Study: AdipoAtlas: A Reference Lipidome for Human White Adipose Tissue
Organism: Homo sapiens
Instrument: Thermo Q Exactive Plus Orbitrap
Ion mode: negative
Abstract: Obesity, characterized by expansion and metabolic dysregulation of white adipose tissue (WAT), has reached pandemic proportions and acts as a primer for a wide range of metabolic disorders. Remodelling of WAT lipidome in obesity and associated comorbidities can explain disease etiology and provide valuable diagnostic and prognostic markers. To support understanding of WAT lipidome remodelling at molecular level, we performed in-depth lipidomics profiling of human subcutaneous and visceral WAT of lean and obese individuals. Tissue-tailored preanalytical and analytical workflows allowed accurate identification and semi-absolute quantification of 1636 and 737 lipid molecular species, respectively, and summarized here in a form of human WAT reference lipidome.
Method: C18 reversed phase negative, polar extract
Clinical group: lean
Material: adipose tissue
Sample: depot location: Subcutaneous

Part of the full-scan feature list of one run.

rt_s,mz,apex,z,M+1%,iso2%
1648,468.897,2.5e5,-,-,-
1648,498.916,2.4e5,1,21,-
1648,718.856,2.2e5,1,21,-
1648,634.891,1.4e5,1,37,22
1648,332.922,1.4e5,-,-,-
1648,526.866,1.2e5,-,-,-
1648,672.859,1.1e5,-,-,-
1648,662.842,6.7e4,-,-,-
1648,776.814,5.5e4,-,-,-
1648,844.801,4.8e4,-,-,-
1649,702.878,7.8e4,1,32,-
1649,227.969,6.8e4,-,-,-
1649,922.818,6.8e4,-,-,-
1649,354.909,6.3e4,-,-,-
1649,430.928,3.7e5,1,15,15
1649,400.909,1.6e5,-,-,-
1649,666.842,1.1e5,-,-,-
1649,379.922,1.1e5,-,-,-
1649,284.925,7.9e4,-,-,-
1649,128.959,7.8e4,-,-,-
1649,594.854,7.7e4,-,-,-
1649,174.951,6.3e4,-,-,-
1649,396.891,5.7e4,-,-,-
1649,406.881,4.4e4,-,-,-
1649,928.774,4.3e4,-,-,-
1649,730.830,4.0e4,-,-,-
1650,294.953,1.1e6,1,10,16
1650,446.906,9.3e5,1,9,4
1650,130.984,3.2e5,1,13,12
1650,566.903,2.4e5,-,-,-
1650,186.929,2.3e5,-,-,-
1650,530.867,1.9e5,-,-,-
1650,598.855,1.4e5,-,-,-
1650,352.912,1.3e5,-,-,-
1650,390.892,1.3e5,-,-,-
1650,458.879,1.1e5,-,-,-
1650,583.884,9.2e4,1,30,-
1650,164.947,8.9e4,-,-,-
1650,370.887,8.6e4,-,-,-
1650,148.950,8.3e4,-,-,-
1650,734.830,7.8e4,-,-,-
1650,408.934,7.0e4,-,-,-
1650,361.776,6.1e4,-,-,-
1650,764.848,4.7e4,-,-,-
1650,288.900,4.6e4,-,-,-
1650,379.931,4.5e4,-,-,-
1650,159.979,5.1e5,1,16,-
1650,114.989,3.2e5,1,12,19
1650,254.917,2.3e5,-,-,-
1650,322.904,1.8e5,-,-,-
1650,560.886,1.8e5,1,24,-
1650,628.874,1.5e5,-,-,-
1650,588.837,1.3e5,-,-,-
1650,780.826,1.2e5,-,-,-
1650,216.937,9.7e4,-,-,-
1650,363.774,9.3e4,-,-,-
1650,656.825,8.3e4,-,-,-
1650,848.813,6.7e4,-,-,-
1650,696.861,6.2e4,-,-,-
1650,724.813,6.1e4,-,-,-
1650,860.788,5.5e4,-,-,-
1650,367.906,5.3e4,-,-,-
1650,368.897,5.1e4,-,-,-
1650,221.800,5.0e4,-,-,-
1650,916.800,4.9e4,-,-,-
1650,792.801,4.8e4,-,-,-
1650,380.923,4.8e4,-,-,-
1650,786.782,4.3e4,-,-,-
1650,180.862,4.2e4,-,-,-
1650,311.944,4.1e4,-,-,-
1650,164.935,4.1e4,-,-,-
1650,243.956,4.0e4,-,-,-
1650,476.921,4.0e4,-,-,-
1651,138.860,3.5e5,-,-,-
1651,492.899,2.3e5,1,22,15
1651,712.839,1.5e5,-,-,-
1651,394.892,1.4e5,-,-,-
1651,452.862,1.3e5,-,-,-
1651,520.850,1.3e5,-,-,-
1651,300.902,1.2e5,-,-,-
1651,462.880,1.1e5,-,-,-
1651,132.870,6.1e4,-,-,-
1651,132.870,5.8e4,-,-,-
1651,175.969,4.7e4,-,-,-
1651,164.929,4.6e4,-,-,-
1651,302.899,4.6e4,-,-,-
1651,634.823,4.5e4,-,-,-
1651,758.832,4.5e4,-,-,-
1651,300.910,4.3e4,-,-,-
1651,576.864,6.8e5,1,11,-
1651,136.862,4.0e5,-,-,-
1651,424.911,3.8e5,1,13,14
1651,644.851,3.3e5,1,11,-
1651,384.875,1.9e5,-,-,-
1651,249.978,1.8e5,-,-,-
1651,582.820,1.6e5,-,-,-
1651,592.838,1.2e5,-,-,-
1651,650.808,1.1e5,-,-,-
1651,498.847,9.1e4,-,-,-
1651,780.766,8.9e4,-,-,-
1651,690.844,8.8e4,-,-,-
1651,660.825,8.5e4,-,-,-
1651,718.795,6.4e4,-,-,-
1651,566.834,6.0e4,-,-,-
1651,246.936,6.0e4,-,-,-
1651,842.796,5.5e4,-,-,-
1651,326.905,5.2e4,-,-,-
1651,225.897,4.4e4,-,-,-
1651,174.949,4.2e4,-,-,-
1651,916.740,4.1e4,-,-,-
1652,508.876,9.9e5,1,10,-
1652,236.759,9.9e5,-,-,-
1652,272.959,4.0e5,1,22,25
1652,178.949,3.8e5,-,-,-
1652,706.822,2.9e5,1,19,-
1652,316.887,2.5e5,-,-,-
1652,622.857,1.4e5,1,22,-
1652,456.863,1.4e5,-,-,-
1652,524.850,1.2e5,-,-,-
1652,774.809,1.0e5,-,-,-
1652,430.860,8.7e4,-,-,-
1652,444.882,7.6e4,-,-,-
1652,402.917,4.8e4,-,-,-
1652,722.795,4.8e4,-,-,-
1652,470.904,4.4e4,-,-,-
1652,848.753,4.0e4,-,-,-
1652,638.834,6.1e5,1,11,-
1652,356.924,4.5e5,1,11,12
1652,332.660,4.0e5,-,-,-
1652,248.900,3.0e5,-,-,-
1652,554.869,2.6e5,1,22,11
1652,446.845,2.3e5,-,-,-
1652,334.658,2.2e5,-,-,-
1652,514.833,2.0e5,-,-,-
1652,238.757,1.8e5,-,-,-
1652,644.791,1.7e5,-,-,-
1652,712.778,1.3e5,-,-,-
1652,654.808,1.1e5,-,-,-
1652,336.655,1.0e5,-,-,-
1652,305.927,9.7e4,-,-,-
1652,278.908,9.3e4,-,-,-
1652,842.736,8.5e4,-,-,-
1652,166.924,7.7e4,-,-,-
1652,910.723,6.0e4,-,-,-
1652,418.858,5.9e4,-,-,-
1652,752.815,5.3e4,-,-,-
1652,259.934,5.2e4,-,-,-
1652,280.905,5.0e4,-,-,-
1652,512.869,4.6e4,-,-,-
1652,904.767,4.4e4,-,-,-
1652,452.802,4.2e4,-,-,-
1652,642.827,4.2e4,-,-,-
1652,660.765,4.0e4,-,-,-
1652,784.766,4.0e4,-,-,-
1653,570.847,1.2e6,1,12,-
1653,134.866,1.0e6,-,-,-
1653,164.842,6.7e5,-,-,-
1653,206.973,4.6e5,-,-,-
1653,206.834,4.2e5,-,-,-
1653,330.662,3.4e5,-,-,-
1653,486.882,3.4e5,1,16,17
1653,576.803,3.2e5,1,8,-
1653,294.885,1.9e5,-,-,-
1653,328.665,1.8e5,-,-,-
1653,574.840,8.7e4,-,-,-
1653,684.827,8.4e4,-,-,-
1653,362.873,7.1e4,-,-,-
1653,362.880,6.1e4,-,-,-
1653,560.827,5.8e4,-,-,-
1653,520.832,5.6e4,-,-,-
1653,492.830,5.2e4,-,-,-
1653,1040.681,4.9e4,-,-,-
1653,492.838,4.8e4,-,-,-
1653,1028.707,4.6e4,-,-,-
1653,458.861,4.2e4,-,-,-
1653,292.929,4.1e4,-,-,-
1653,734.798,4.1e4,-,-,-
1653,700.805,4.5e5,1,13,-
1653,418.894,3.6e5,1,13,17
1653,378.858,3.2e5,-,-,-
1653,768.792,2.3e5,1,15,-
1653,706.761,1.7e5,-,-,-
1653,174.952,1.4e5,-,-,-
1653,616.840,1.4e5,1,25,-
1653,774.749,1.2e5,-,-,-
1653,376.894,9.3e4,-,-,-
1653,898.750,8.5e4,-,-,-
1653,189.838,8.2e4,-,-,-
1653,904.706,7.9e4,-,-,-
1653,836.779,7.2e4,-,-,-
1653,582.760,6.7e4,-,-,-
1653,716.779,6.7e4,-,-,-
1653,334.893,5.8e4,-,-,-
1653,972.694,5.3e4,-,-,-
1653,1034.664,4.4e4,-,-,-
1653,622.796,4.4e4,-,-,-
1653,348.940,4.1e4,-,-,-
1654,100.904,9.2e5,-,-,-
1654,130.881,3.4e5,-,-,-
1654,508.816,3.1e5,1,11,-
1654,830.763,1.9e5,1,14,-
1654,836.719,1.2e5,-,-,-
1654,586.821,1.2e5,-,-,-
1654,506.852,1.1e5,-,-,-
1654,146.892,9.0e4,-,-,-
1654,518.833,7.6e4,-,-,-
1654,644.730,5.0e4,-,-,-
1654,560.817,4.8e4,-,-,-
1654,218.982,4.4e4,-,-,-
1654,202.799,2.5e5,-,-,-
1654,144.894,1.4e5,-,-,-
1654,140.898,4.8e4,-,-,-
1654,192.929,4.2e4,-,-,-
1654,570.817,4.2e4,-,-,-
1655,242.793,5.3e5,-,-,-
1655,308.907,3.2e5,1,6,-
1655,294.704,1.6e5,-,-,-
1655,321.904,1.4e5,-,-,-
1655,338.693,1.2e5,-,-,-
1655,548.816,1.1e5,-,-,-
1655,636.810,7.4e4,-,-,-
1655,898.689,6.6e4,-,-,-
1655,568.823,5.9e4,-,-,-
1655,663.803,5.7e4,-,-,-
1655,550.814,5.3e4,-,-,-
1655,746.798,4.7e4,-,-,-
1655,146.923,4.1e4,-,-,-
1655,632.817,8.8e5,1,12,-
1655,112.986,7.0e5,-,-,-
1655,102.902,6.1e5,-,-,-
1655,762.775,2.8e5,-,-,-
1655,176.952,2.0e5,-,-,-
1655,174.960,1.5e5,-,-,-
1655,130.966,1.3e5,-,-,-
1655,221.025,1.3e5,-,-,-
1655,548.852,1.1e5,-,-,-
1655,396.863,9.6e4,-,-,-
1655,189.838,9.3e4,-,-,-
1655,960.720,7.7e4,-,-,-
1655,296.882,6.9e4,-,-,-
1655,648.791,6.7e4,-,-,-
1655,514.772,5.7e4,-,-,-
1655,204.796,5.6e4,-,-,-
1655,598.824,5.5e4,-,-,-
1655,424.843,4.9e4,-,-,-
1655,731.790,4.9e4,-,-,-
1655,554.809,4.0e4,-,-,-
1656,564.830,7.8e5,1,10,3
1656,189.008,4.8e5,-,-,-
1656,166.841,2.7e5,-,-,-
1656,298.699,2.4e5,-,-,-
1656,638.774,2.2e5,-,-,-
1656,694.788,2.1e5,-,-,-
1656,144.895,1.9e5,-,-,-
1656,438.865,1.4e5,-,-,-
1656,322.887,1.0e5,-,-,-
1656,312.903,8.8e4,-,-,-
1656,1022.690,5.3e4,-,-,-
1656,966.677,5.3e4,-,-,-
1656,174.880,4.2e4,-,-,-
1656,240.795,4.8e5,-,-,-
1656,440.828,2.9e5,-,-,-
1656,570.786,2.0e5,-,-,-
1656,300.697,1.2e5,-,-,-
1656,187.839,1.2e5,-,-,-
1656,892.733,1.2e5,1,26,-
1656,344.686,1.0e5,-,-,-
1656,740.745,9.5e4,-,-,-
1656,742.742,7.0e4,-,-,-
1656,182.946,6.2e4,-,-,-
1656,452.845,5.4e4,-,-,-
1656,314.900,4.7e4,-,-,-
1656,223.798,4.3e4,-,-,-
1656,324.882,4.2e4,-,-,-
1656,697.796,4.1e4,-,-,-
1657,244.790,2.9e5,-,-,-
1657,340.691,2.6e5,-,-,-
1657,296.701,2.6e5,-,-,-
1657,480.829,1.7e5,-,-,-
1657,482.827,8.9e4,-,-,-
1657,678.774,8.5e4,-,-,-
1657,830.702,5.6e4,-,-,-
1657,594.813,4.5e4,-,-,-
1657,304.923,4.5e4,-,-,-
1657,201.865,4.4e4,-,-,-
1657,678.713,4.2e4,-,-,-
1657,152.925,7.3e5,-,-,-
1657,178.949,6.1e5,-,-,-
1657,142.897,4.5e5,-,-,-
1657,250.824,3.3e5,-,-,-
1657,342.689,2.2e5,-,-,-
1657,197.868,1.6e5,-,-,-
1657,768.732,1.2e5,-,-,-
1657,246.788,8.0e4,-,-,-
1657,157.875,7.0e4,-,-,-
1657,323.885,6.2e4,-,-,-
1657,656.784,6.1e4,-,-,-
1657,123.902,5.3e4,-,-,-
1657,177.952,4.9e4,-,-,-
1657,150.954,4.4e4,-,-,-
1657,724.770,4.4e4,-,-,-
1658,208.832,1.2e6,-,-,-
1658,178.978,8.2e5,-,-,-
1658,166.839,5.5e5,-,-,-
1658,310.870,4.1e5,-,-,-
1658,542.799,3.3e5,1,13,46
1658,610.787,2.8e5,-,-,-
1658,180.912,2.0e5,-,-,-
1658,199.866,1.6e5,-,-,-
1658,672.757,1.4e5,-,-,-
1658,824.746,1.2e5,-,-,-
1658,700.744,9.5e4,-,-,-
1658,657.782,6.3e4,-,-,-
1658,763.778,5.7e4,-,-,-
1658,304.905,4.6e4,-,-,-
1658,616.743,4.4e4,-,-,-
1658,412.841,5.4e5,1,9,45
1658,153.878,2.6e5,-,-,-
1658,226.918,2.4e5,-,-,-
1658,612.784,1.2e5,-,-,-
1658,118.966,9.2e4,-,-,-
1658,674.755,7.4e4,-,-,-
1658,418.798,7.2e4,-,-,-
1658,785.741,5.4e4,1,67,-
1658,717.754,5.2e4,-,-,-
1658,802.715,5.2e4,-,-,-
1658,870.702,4.3e4,-,-,-
1659,458.838,1.7e5,-,-,-
1659,526.826,7.8e4,-,-,-
1659,658.780,4.5e4,-,-,-
1659,210.830,3.7e5,-,-,-
1659,252.822,3.1e5,-,-,-
1659,155.877,2.1e5,-,-,-
1659,332.876,1.8e5,-,-,-
1659,460.835,9.3e4,-,-,-
1659,328.840,6.1e4,-,-,-
1659,368.851,5.7e4,-,-,-
1659,723.772,4.6e4,-,-,-
1659,302.694,4.5e4,-,-,-
1659,530.822,4.0e4,-,-,-
1660,112.940,1.9e5,-,-,-
1660,320.886,1.1e5,-,-,-
1660,396.868,9.8e4,-,-,-
1660,548.756,6.7e4,-,-,-
1660,462.834,5.7e4,-,-,-
1660,388.875,4.7e4,-,-,-
1660,695.724,4.2e4,-,-,-
1661,132.879,3.1e5,-,-,-
1661,587.797,1.1e5,1,39,41
1661,222.899,6.8e4,-,-,-
1661,440.803,6.4e4,-,-,-
1661,486.785,6.3e4,-,-,-
1661,241.858,5.3e4,-,-,-
1661,178.978,1.1e6,-,-,-
1661,216.863,9.0e5,1,3,-
1661,328.881,5.5e5,1,6,54
1661,212.827,9.2e4,-,-,-
1661,352.847,5.9e4,-,-,-
1661,528.822,4.6e4,-,-,-
1662,110.943,3.6e5,-,-,-
1662,168.838,1.8e5,-,-,-
1662,254.819,1.4e5,-,-,-
1662,655.784,1.2e5,-,-,-
1662,436.808,1.1e5,-,-,-
1662,463.795,6.3e4,-,-,-
1662,595.812,5.5e4,-,-,-
1662,566.766,4.9e4,-,-,-
1662,243.856,4.5e4,-,-,-
1662,376.835,4.3e4,-,-,-
1662,144.904,4.0e4,-,-,-
1662,198.923,3.3e5,-,-,-
1662,238.894,3.0e5,-,-,-
1662,200.919,1.8e5,1,18,70
1662,457.839,1.4e5,-,-,-
1662,189.863,8.0e4,-,-,-
1662,633.754,8.0e4,1,33,-
1662,128.866,7.5e4,-,-,-
1662,565.766,6.4e4,-,-,-
1662,109.939,6.3e4,-,-,-
1662,398.865,5.8e4,-,-,-
1662,356.843,4.6e4,-,-,-
1663,154.933,4.5e5,-,-,-
1663,156.930,2.7e5,1,13,65
1663,112.940,2.2e5,1,16,71
1663,549.793,8.3e4,-,-,-
1663,354.844,6.6e4,-,-,-
1663,459.837,5.2e4,-,-,-
1663,283.891,4.3e4,-,-,-
1663,216.863,9.7e5,-,-,-
1663,218.861,8.9e5,-,-,-
1663,262.851,2.1e5,-,-,-
1663,260.853,2.1e5,-,-,-
1663,220.859,2.1e5,-,-,-
1663,525.826,2.1e5,-,-,-
1663,438.805,1.0e5,1,24,-
1663,191.861,8.6e4,-,-,-
1663,567.764,5.1e4,-,-,-
1663,330.838,4.7e4,-,-,-
1663,326.849,4.7e4,-,-,-
1663,400.864,4.4e4,-,-,-
